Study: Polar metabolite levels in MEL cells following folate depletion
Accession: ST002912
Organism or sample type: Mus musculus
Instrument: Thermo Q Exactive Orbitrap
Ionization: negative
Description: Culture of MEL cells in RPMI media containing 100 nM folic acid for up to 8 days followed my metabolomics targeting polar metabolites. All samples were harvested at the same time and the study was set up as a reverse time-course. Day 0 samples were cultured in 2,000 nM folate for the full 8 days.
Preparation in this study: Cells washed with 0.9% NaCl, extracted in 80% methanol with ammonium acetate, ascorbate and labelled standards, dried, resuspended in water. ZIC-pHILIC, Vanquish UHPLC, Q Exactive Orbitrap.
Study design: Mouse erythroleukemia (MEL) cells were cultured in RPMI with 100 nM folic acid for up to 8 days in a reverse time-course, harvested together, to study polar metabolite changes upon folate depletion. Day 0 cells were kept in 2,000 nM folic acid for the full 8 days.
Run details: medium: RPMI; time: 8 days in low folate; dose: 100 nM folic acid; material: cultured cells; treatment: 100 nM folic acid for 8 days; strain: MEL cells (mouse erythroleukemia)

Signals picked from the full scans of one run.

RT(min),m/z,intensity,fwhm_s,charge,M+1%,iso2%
5.98,161.065,5.3e4,26,-,-,-
5.98,148.044,4.6e4,7,-,-,-
5.98,163.062,4.1e4,20,-,-,-
6.01,142.999,4.1e5,9,-,-,-
6.01,213.150,3.3e4,13,-,-,-
6.01,144.067,2.8e4,20,-,-,-
6.03,213.002,1.4e5,95,-,-,-
6.03,274.021,6.1e4,43,-,-,-
6.03,182.989,5.3e4,37,-,-,-
6.03,322.115,3.7e4,13,-,-,-
6.05,130.083,1.8e5,22,-,-,-
6.05,174.099,1.7e5,13,-,-,-
6.05,288.054,1.7e5,6,-,-,-
6.05,164.072,1.6e5,6,-,-,-
6.05,213.078,3.9e4,16,-,-,-
6.05,112.052,3.3e4,11,-,-,-
6.05,124.052,2.9e4,7,-,-,-
6.08,217.036,1.9e5,50,-,-,-
6.08,127.004,7.1e4,19,-,-,-
6.08,130.051,6.4e4,6,-,-,-
6.08,352.214,3.7e4,14,-,-,-
6.08,239.060,3.4e4,23,-,-,-
6.10,267.074,8.7e4,20,-,-,-
6.10,250.039,6.1e4,82,-,-,-
6.10,250.145,4.1e4,239,-,-,-
6.10,321.212,3.2e4,13,-,-,-
6.10,127.077,3.0e4,9,-,-,-
6.15,71.014,2.8e5,10,-,-,-
6.15,156.031,1.2e5,50,-,-,-
6.15,232.047,1.1e5,53,-,-,-
6.15,125.900,9.6e4,17,-,-,-
6.15,191.010,9.4e4,9,-,-,-
6.15,295.997,6.0e4,17,-,-,-
6.15,176.057,5.8e4,22,-,-,-
6.15,352.090,5.1e4,33,-,-,-
6.15,238.981,4.9e4,14,-,-,-
6.15,136.992,4.2e4,30,-,-,-
6.15,164.978,3.7e4,19,-,-,-
6.17,87.009,3.7e5,12,-,-,-
6.17,396.350,5.0e4,46,-,-,-
